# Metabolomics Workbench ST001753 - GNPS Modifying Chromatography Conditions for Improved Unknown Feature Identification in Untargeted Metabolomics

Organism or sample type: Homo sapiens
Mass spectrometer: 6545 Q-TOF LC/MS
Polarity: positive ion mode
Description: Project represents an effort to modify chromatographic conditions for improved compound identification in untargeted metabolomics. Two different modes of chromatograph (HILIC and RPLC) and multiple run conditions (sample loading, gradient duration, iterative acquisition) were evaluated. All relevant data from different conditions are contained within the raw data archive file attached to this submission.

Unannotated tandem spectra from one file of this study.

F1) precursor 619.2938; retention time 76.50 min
- m/z:104.1054 ab:18
- m/z:166.0608 ab:15
- m/z:235.0027 ab:16
- m/z:277.0114 ab:19
- m/z:278.9944 ab:72
- m/z:307.0262 ab:69
- m/z:352.0423 ab:13
- m/z:353.0276 ab:49
- m/z:358.0668 ab:12
- m/z:378.6584 ab:15
- m/z:517.2589 ab:67
- m/z:560.2292 ab:13
- m/z:573.2941 ab:37
- m/z:619.2898 ab:100

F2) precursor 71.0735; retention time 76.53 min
- m/z:41.0269 ab:41
- m/z:41.0383 ab:11
- m/z:42.0344 ab:42
- m/z:43.0425 ab:9
- m/z:43.3488 ab:6
- m/z:44.0502 ab:16
- m/z:55.9346 ab:16
- m/z:56.0502 ab:100
- m/z:71.0734 ab:8

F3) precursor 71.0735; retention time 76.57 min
- m/z:41.0405 ab:19
- m/z:53.9373 ab:8
- m/z:54.0420 ab:5
- m/z:55.9348 ab:19
- m/z:56.0504 ab:100
- m/z:71.0714 ab:12

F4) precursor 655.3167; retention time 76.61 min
- m/z:83.0494 ab:8
- m/z:147.1167 ab:4
- m/z:283.1047 ab:5
- m/z:313.1183 ab:6
- m/z:369.1786 ab:22
- m/z:487.1219 ab:4
- m/z:543.1882 ab:37
- m/z:599.2525 ab:96
- m/z:600.2540 ab:4
- m/z:655.3139 ab:100

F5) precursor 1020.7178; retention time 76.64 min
- m/z:104.1067 ab:11
- m/z:471.2859 ab:5
- m/z:482.3188 ab:4
- m/z:524.3583 ab:5
- m/z:530.3564 ab:100
- m/z:531.3580 ab:18
- m/z:546.3436 ab:6
- m/z:1020.7054 ab:6

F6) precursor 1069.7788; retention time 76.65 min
- m/z:530.3552 ab:100
- m/z:531.3589 ab:59
- m/z:546.3516 ab:11

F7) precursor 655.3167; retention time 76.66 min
- m/z:181.0251 ab:10
- m/z:283.1059 ab:7
- m/z:313.1154 ab:17
- m/z:369.1812 ab:15
- m/z:543.1864 ab:48
- m/z:544.1940 ab:7
- m/z:599.2519 ab:100
- m/z:655.3165 ab:76

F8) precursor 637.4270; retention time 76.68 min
- m/z:184.0722 ab:100
- m/z:185.0751 ab:20
- m/z:637.4246 ab:43

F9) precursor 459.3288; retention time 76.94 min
- m/z:81.0688 ab:18
- m/z:93.0676 ab:17
- m/z:152.1129 ab:21
- m/z:184.0697 ab:21
- m/z:194.9799 ab:18
- m/z:209.1124 ab:100
- m/z:235.1306 ab:26
- m/z:239.1592 ab:53
- m/z:273.1799 ab:49
- m/z:274.1823 ab:17
- m/z:289.1755 ab:18
- m/z:305.1887 ab:17
- m/z:331.2202 ab:16
- m/z:413.3354 ab:18

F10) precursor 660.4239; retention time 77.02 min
- m/z:60.0817 ab:4
- m/z:86.0952 ab:5
- m/z:184.0726 ab:100
- m/z:329.2057 ab:5
- m/z:660.4247 ab:49

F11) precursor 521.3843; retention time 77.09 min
- m/z:104.1068 ab:45
- m/z:184.0724 ab:100
- m/z:185.0757 ab:14
- m/z:325.2344 ab:7
- m/z:339.2504 ab:26
- m/z:347.2936 ab:8

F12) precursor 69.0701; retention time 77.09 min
- m/z:41.0393 ab:100
- m/z:41.2233 ab:8

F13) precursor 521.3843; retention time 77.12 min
- m/z:104.1068 ab:44
- m/z:184.0722 ab:100
- m/z:185.0745 ab:15
- m/z:279.2331 ab:5
- m/z:339.2490 ab:19
- m/z:347.2910 ab:10
- m/z:475.3806 ab:4
- m/z:485.3950 ab:4
- m/z:504.3427 ab:4

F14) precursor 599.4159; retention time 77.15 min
- m/z:104.1068 ab:19
- m/z:184.0712 ab:14
- m/z:185.0755 ab:5
- m/z:319.1927 ab:100
- m/z:320.1947 ab:6

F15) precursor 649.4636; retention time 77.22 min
- m/z:88.9789 ab:3
- m/z:146.9815 ab:1
- m/z:184.0718 ab:33
- m/z:185.0744 ab:4
- m/z:344.1964 ab:1
- m/z:649.4632 ab:100

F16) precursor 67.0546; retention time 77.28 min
- m/z:41.0387 ab:100
- m/z:51.0234 ab:33
- m/z:65.0379 ab:16
- m/z:67.0546 ab:49

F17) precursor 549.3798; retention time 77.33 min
- m/z:86.0967 ab:5
- m/z:104.1067 ab:35
- m/z:105.1100 ab:16
- m/z:166.0621 ab:4
- m/z:184.0726 ab:100
- m/z:489.2837 ab:12
- m/z:490.2872 ab:36

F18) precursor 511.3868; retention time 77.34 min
- m/z:62.0599 ab:72
- m/z:83.0851 ab:43
- m/z:95.0852 ab:38
- m/z:104.1084 ab:86
- m/z:113.0952 ab:43
- m/z:174.1332 ab:43
- m/z:184.0701 ab:41
- m/z:207.1698 ab:41
- m/z:237.9547 ab:43
- m/z:258.1086 ab:43
- m/z:271.9766 ab:56
- m/z:303.2233 ab:45
- m/z:440.3612 ab:47
- m/z:511.3836 ab:100

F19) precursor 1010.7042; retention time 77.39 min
- m/z:274.0847 ab:44
- m/z:525.3675 ab:33
- m/z:526.3669 ab:100
- m/z:527.3845 ab:43
- m/z:528.3820 ab:7
- m/z:546.2803 ab:10
- m/z:546.3526 ab:93
- m/z:547.3538 ab:4
- m/z:548.2003 ab:10

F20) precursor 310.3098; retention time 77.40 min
- m/z:57.0702 ab:14
- m/z:58.0638 ab:5
- m/z:155.9735 ab:1
- m/z:204.9532 ab:4
- m/z:206.9464 ab:2
- m/z:237.9842 ab:4
- m/z:310.3056 ab:100

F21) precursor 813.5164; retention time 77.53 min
- m/z:104.1065 ab:100
- m/z:105.1089 ab:7
- m/z:184.0725 ab:17
- m/z:370.3649 ab:5
- m/z:506.3569 ab:9
- m/z:524.3694 ab:84
- m/z:525.3729 ab:22
- m/z:526.3793 ab:5
- m/z:681.3868 ab:16
- m/z:682.3835 ab:5

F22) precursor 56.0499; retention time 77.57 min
- m/z:55.9341 ab:100
- m/z:55.9623 ab:2
- m/z:56.0501 ab:26
- m/z:56.0768 ab:3

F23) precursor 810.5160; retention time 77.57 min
- m/z:86.0949 ab:10
- m/z:104.1084 ab:23
- m/z:184.0723 ab:33
- m/z:368.2714 ab:14
- m/z:524.3105 ab:14
- m/z:524.3661 ab:100
- m/z:546.3415 ab:22
- m/z:547.3533 ab:23
- m/z:548.3480 ab:12
- m/z:550.3616 ab:12
- m/z:699.2597 ab:11
- m/z:732.2239 ab:14
- m/z:778.2209 ab:12
- m/z:810.5059 ab:32

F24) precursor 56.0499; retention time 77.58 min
- m/z:41.0270 ab:100
- m/z:41.0525 ab:5

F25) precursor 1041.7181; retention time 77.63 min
- m/z:60.0795 ab:5
- m/z:86.0972 ab:5
- m/z:104.1074 ab:15
- m/z:105.1096 ab:5
- m/z:487.2791 ab:7
- m/z:518.3496 ab:10
- m/z:524.3721 ab:8
- m/z:546.3505 ab:94
- m/z:547.3519 ab:32
- m/z:548.3592 ab:9
- m/z:550.3631 ab:4
- m/z:1041.7169 ab:100

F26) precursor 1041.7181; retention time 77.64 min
- m/z:86.0975 ab:8
- m/z:104.1064 ab:25
- m/z:487.2779 ab:6
- m/z:518.3115 ab:11
- m/z:518.3535 ab:22
- m/z:524.3710 ab:9
- m/z:546.3506 ab:100
- m/z:547.3544 ab:27
- m/z:548.3584 ab:6
- m/z:627.4701 ab:5
- m/z:1041.7101 ab:93

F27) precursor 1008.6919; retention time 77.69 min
- m/z:518.3585 ab:14
- m/z:546.3520 ab:100
- m/z:547.3554 ab:14

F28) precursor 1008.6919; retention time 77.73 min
- m/z:487.2718 ab:5
- m/z:518.3205 ab:10
- m/z:518.3521 ab:10
- m/z:546.3516 ab:100
- m/z:547.3505 ab:20
- m/z:834.4521 ab:5
- m/z:988.7678 ab:6

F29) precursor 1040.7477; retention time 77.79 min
- m/z:104.1074 ab:5
- m/z:546.3517 ab:100
- m/z:547.3561 ab:23
- m/z:548.3589 ab:11

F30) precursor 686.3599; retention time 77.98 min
- m/z:369.1797 ab:6
- m/z:613.2688 ab:13
- m/z:669.3286 ab:100
- m/z:670.3317 ab:15

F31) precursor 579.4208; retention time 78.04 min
- m/z:67.0549 ab:3
- m/z:104.1057 ab:4
- m/z:197.0476 ab:3
- m/z:235.2364 ab:3
- m/z:263.1585 ab:4
- m/z:339.2490 ab:26
- m/z:340.2540 ab:5
- m/z:355.2421 ab:5
- m/z:446.3607 ab:3
- m/z:506.3553 ab:3
- m/z:532.3996 ab:4
- m/z:543.3976 ab:4
- m/z:561.4003 ab:7
- m/z:579.4210 ab:100

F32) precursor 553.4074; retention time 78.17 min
- m/z:46.0651 ab:10
- m/z:104.1073 ab:12
- m/z:189.0838 ab:8
- m/z:237.1427 ab:6
- m/z:274.1159 ab:9
- m/z:277.1429 ab:8
- m/z:295.2259 ab:11
- m/z:317.3201 ab:8
- m/z:371.2494 ab:8
- m/z:421.1560 ab:8
- m/z:422.3031 ab:7
- m/z:521.2924 ab:6
- m/z:521.3685 ab:10
- m/z:553.4048 ab:100

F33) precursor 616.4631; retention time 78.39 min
- m/z:86.0952 ab:3
- m/z:140.0682 ab:2
- m/z:148.1133 ab:14
- m/z:149.1142 ab:3
- m/z:156.1286 ab:3
- m/z:183.0607 ab:2
- m/z:247.2020 ab:2
- m/z:302.2141 ab:3
- m/z:319.2210 ab:2
- m/z:320.2237 ab:4
- m/z:557.3067 ab:7
- m/z:580.4481 ab:2
- m/z:598.4480 ab:8
- m/z:616.4611 ab:100

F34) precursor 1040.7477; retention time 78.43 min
- m/z:104.1073 ab:9
- m/z:546.3494 ab:17
- m/z:572.3654 ab:100
- m/z:573.3685 ab:29
- m/z:574.3724 ab:13
- m/z:1028.2802 ab:5

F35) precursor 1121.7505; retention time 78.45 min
- m/z:104.1079 ab:19
- m/z:248.1150 ab:7
- m/z:513.2939 ab:9
- m/z:546.3478 ab:6
- m/z:550.3822 ab:7
- m/z:563.2690 ab:10
- m/z:572.3678 ab:45
- m/z:573.3693 ab:12
- m/z:575.3752 ab:5
- m/z:583.3328 ab:6
- m/z:657.2966 ab:5
- m/z:761.4951 ab:7
- m/z:1084.4886 ab:6
- m/z:1121.7435 ab:100

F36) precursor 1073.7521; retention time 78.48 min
- m/z:86.0964 ab:20
- m/z:104.1080 ab:21
- m/z:184.0730 ab:7
- m/z:390.6936 ab:8
- m/z:416.2050 ab:7
- m/z:524.3715 ab:25
- m/z:532.3676 ab:6
- m/z:550.3842 ab:24
- m/z:561.3654 ab:7
- m/z:572.3655 ab:10
- m/z:582.2449 ab:21
- m/z:1039.3792 ab:12
- m/z:1071.7815 ab:11
- m/z:1073.7468 ab:100

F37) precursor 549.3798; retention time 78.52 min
- m/z:86.0966 ab:5
- m/z:104.1071 ab:100
- m/z:184.0725 ab:97
- m/z:532.3745 ab:16
- m/z:549.3783 ab:7

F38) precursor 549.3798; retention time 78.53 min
- m/z:86.0965 ab:5
- m/z:104.1070 ab:100
- m/z:184.0724 ab:100
- m/z:532.3739 ab:18
- m/z:549.3762 ab:8

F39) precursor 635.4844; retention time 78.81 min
- m/z:60.0527 ab:3
- m/z:119.0857 ab:2
- m/z:184.0719 ab:16
- m/z:234.1618 ab:2
- m/z:261.1093 ab:2
- m/z:323.1129 ab:2
- m/z:339.2454 ab:4
- m/z:339.2807 ab:2
- m/z:340.2489 ab:2
- m/z:461.3535 ab:2
- m/z:471.4089 ab:2
- m/z:493.3423 ab:2
- m/z:591.2750 ab:2
- m/z:635.4815 ab:100

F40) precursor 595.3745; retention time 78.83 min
- m/z:109.0645 ab:16
- m/z:153.1258 ab:11
- m/z:263.1587 ab:26
- m/z:319.2229 ab:100
- m/z:320.2236 ab:28
- m/z:337.1620 ab:10
- m/z:337.2308 ab:17
- m/z:350.3064 ab:12
- m/z:351.1577 ab:13
- m/z:403.3022 ab:8
- m/z:549.4117 ab:10
- m/z:559.3950 ab:14
- m/z:577.4055 ab:8
- m/z:595.3709 ab:100

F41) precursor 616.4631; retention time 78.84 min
- m/z:107.0842 ab:3
- m/z:200.1313 ab:2
- m/z:227.1256 ab:3
- m/z:290.0923 ab:4
- m/z:320.2300 ab:2
- m/z:423.3720 ab:3
- m/z:456.2501 ab:3
- m/z:464.2663 ab:2
- m/z:502.3232 ab:3
- m/z:548.2861 ab:2
- m/z:568.6918 ab:3
- m/z:580.4435 ab:2
- m/z:598.4503 ab:11
- m/z:616.4609 ab:100

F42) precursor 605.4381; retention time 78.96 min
- m/z:69.0692 ab:5
- m/z:148.1129 ab:5
- m/z:149.1181 ab:5
- m/z:165.0896 ab:4
- m/z:184.0709 ab:5
- m/z:244.1310 ab:4
- m/z:309.1191 ab:13
- m/z:367.2974 ab:4
- m/z:465.3477 ab:4
- m/z:471.3308 ab:5
- m/z:573.3732 ab:5
- m/z:587.3634 ab:4
- m/z:587.4246 ab:10
- m/z:605.4344 ab:100

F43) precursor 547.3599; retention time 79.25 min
- m/z:104.1067 ab:90
- m/z:105.1103 ab:22
- m/z:146.9816 ab:7
- m/z:184.0723 ab:17
- m/z:185.0746 ab:6
- m/z:391.2586 ab:5
- m/z:487.2809 ab:10
- m/z:488.2802 ab:100
- m/z:489.2821 ab:4
- m/z:529.3876 ab:5

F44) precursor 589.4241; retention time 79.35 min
- m/z:393.1656 ab:7
- m/z:557.3796 ab:100
- m/z:558.3821 ab:18
- m/z:571.4264 ab:8

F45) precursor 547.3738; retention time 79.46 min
- m/z:58.0666 ab:5
- m/z:86.0946 ab:7
- m/z:104.1070 ab:100
- m/z:105.1099 ab:19
- m/z:109.1014 ab:5
- m/z:146.9773 ab:12
- m/z:184.0713 ab:13
- m/z:249.1817 ab:6
- m/z:279.2302 ab:9
- m/z:435.3490 ab:6
- m/z:487.2793 ab:12
- m/z:488.2820 ab:57
- m/z:511.4073 ab:8
- m/z:529.4237 ab:8

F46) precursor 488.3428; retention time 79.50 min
- m/z:145.9977 ab:6
- m/z:176.9910 ab:10
- m/z:189.0872 ab:25
- m/z:190.0908 ab:17
- m/z:209.1129 ab:5
- m/z:237.1431 ab:6
- m/z:263.1602 ab:25
- m/z:264.1645 ab:18
- m/z:304.2304 ab:8
- m/z:321.2401 ab:42
- m/z:322.2415 ab:77
- m/z:445.2679 ab:100
- m/z:446.2729 ab:9
- m/z:488.3355 ab:54

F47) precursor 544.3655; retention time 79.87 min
- m/z:104.1075 ab:31
- m/z:146.9806 ab:6
- m/z:184.0732 ab:100
- m/z:485.2616 ab:31
- m/z:526.3934 ab:7

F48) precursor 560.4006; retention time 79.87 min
- m/z:104.1070 ab:30
- m/z:184.0726 ab:2
- m/z:284.1878 ab:2
- m/z:337.2328 ab:4
- m/z:339.2485 ab:24
- m/z:501.2917 ab:10
- m/z:502.2935 ab:1
- m/z:543.3948 ab:2
- m/z:560.3987 ab:100

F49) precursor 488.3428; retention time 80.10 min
- m/z:209.1146 ab:82
- m/z:211.1301 ab:18
- m/z:237.1425 ab:9
- m/z:239.1596 ab:100
- m/z:245.1490 ab:5
- m/z:247.1671 ab:10
- m/z:263.1592 ab:20
- m/z:264.1643 ab:13
- m/z:265.1758 ab:15
- m/z:273.1808 ab:24
- m/z:303.2275 ab:11
- m/z:321.2370 ab:5
- m/z:488.3427 ab:46

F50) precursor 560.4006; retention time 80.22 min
- m/z:104.1064 ab:5
- m/z:135.1171 ab:1
- m/z:263.1540 ab:1
- m/z:279.1506 ab:1
- m/z:281.1713 ab:5
- m/z:282.1717 ab:1
- m/z:337.2324 ab:21
- m/z:339.2477 ab:9
- m/z:501.2960 ab:4
- m/z:542.3876 ab:2
- m/z:543.4000 ab:3
- m/z:560.3993 ab:100

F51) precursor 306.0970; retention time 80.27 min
- m/z:57.0682 ab:23
- m/z:67.0559 ab:100
- m/z:69.0333 ab:25
- m/z:79.0550 ab:51
- m/z:135.9922 ab:80
- m/z:145.1014 ab:59
- m/z:161.9534 ab:74
- m/z:165.0372 ab:95
- m/z:180.0843 ab:15
- m/z:207.1116 ab:35
- m/z:242.8640 ab:42
- m/z:243.9780 ab:12
- m/z:263.0815 ab:30
- m/z:304.2181 ab:26

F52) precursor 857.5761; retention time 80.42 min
- m/z:86.0965 ab:8
- m/z:184.0728 ab:24
- m/z:369.1372 ab:3
- m/z:543.4030 ab:4
- m/z:564.2760 ab:3
- m/z:574.3853 ab:12
- m/z:580.2908 ab:4
- m/z:637.3555 ab:3
- m/z:674.5031 ab:10
- m/z:785.1354 ab:5
- m/z:798.4946 ab:11
- m/z:821.4934 ab:3
- m/z:839.5565 ab:11
- m/z:857.5696 ab:100

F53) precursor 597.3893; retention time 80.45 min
- m/z:69.0694 ab:5
- m/z:83.0866 ab:4
- m/z:265.1767 ab:31
- m/z:319.2234 ab:100
- m/z:355.2043 ab:6
- m/z:439.1766 ab:5
- m/z:464.2085 ab:6
- m/z:485.3565 ab:5
- m/z:539.3109 ab:4
- m/z:559.3897 ab:4
- m/z:561.4120 ab:18
- m/z:597.3890 ab:78

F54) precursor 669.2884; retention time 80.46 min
- m/z:232.0949 ab:14
- m/z:321.1178 ab:6
- m/z:322.1178 ab:6
- m/z:371.1564 ab:13
- m/z:383.1539 ab:7
- m/z:516.2097 ab:46
- m/z:517.2083 ab:23
- m/z:518.2134 ab:26
- m/z:605.2357 ab:100
- m/z:606.2403 ab:10
- m/z:637.2599 ab:4
- m/z:669.2859 ab:26

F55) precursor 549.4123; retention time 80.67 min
- m/z:101.1160 ab:5
- m/z:155.1075 ab:4
- m/z:184.0732 ab:8
- m/z:269.1716 ab:6
- m/z:325.2362 ab:8
- m/z:339.2487 ab:100
- m/z:340.2540 ab:6
- m/z:353.2598 ab:6
- m/z:355.2579 ab:4
- m/z:513.4326 ab:5

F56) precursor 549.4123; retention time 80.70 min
- m/z:69.0714 ab:11
- m/z:100.1114 ab:5
- m/z:137.0942 ab:5
- m/z:181.1202 ab:6
- m/z:233.1483 ab:6
- m/z:283.1863 ab:12
- m/z:317.1754 ab:8
- m/z:339.2489 ab:100
- m/z:353.2651 ab:17
- m/z:399.3211 ab:4
- m/z:491.3615 ab:5
- m/z:513.4262 ab:8
- m/z:531.4330 ab:8
- m/z:549.4073 ab:90

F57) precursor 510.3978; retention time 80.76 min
- m/z:86.0977 ab:9
- m/z:104.1068 ab:100
- m/z:135.1135 ab:6
- m/z:165.1614 ab:6
- m/z:184.0711 ab:25
- m/z:247.1698 ab:5
- m/z:265.2099 ab:6
- m/z:321.2387 ab:6
- m/z:322.2429 ab:8
- m/z:339.2457 ab:12
- m/z:340.2546 ab:24
- m/z:451.3058 ab:5
- m/z:475.3745 ab:8
- m/z:493.3823 ab:8

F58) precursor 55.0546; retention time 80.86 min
- m/z:53.0380 ab:100
- m/z:53.0638 ab:6

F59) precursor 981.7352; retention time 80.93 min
- m/z:233.1116 ab:5
- m/z:491.3691 ab:11
- m/z:513.3505 ab:100
- m/z:514.3519 ab:13
- m/z:535.3237 ab:5
- m/z:561.4092 ab:6
- m/z:960.1257 ab:5
- m/z:981.7338 ab:5

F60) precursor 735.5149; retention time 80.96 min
- m/z:84.0801 ab:6
- m/z:128.0688 ab:6
- m/z:130.0872 ab:7
- m/z:147.1108 ab:9
- m/z:184.0706 ab:8
- m/z:185.0903 ab:6
- m/z:205.1214 ab:5
- m/z:223.1038 ab:11
- m/z:224.0889 ab:8
- m/z:269.1109 ab:10
- m/z:287.1228 ab:40
- m/z:288.1261 ab:5
- m/z:305.1338 ab:100
- m/z:735.5186 ab:34
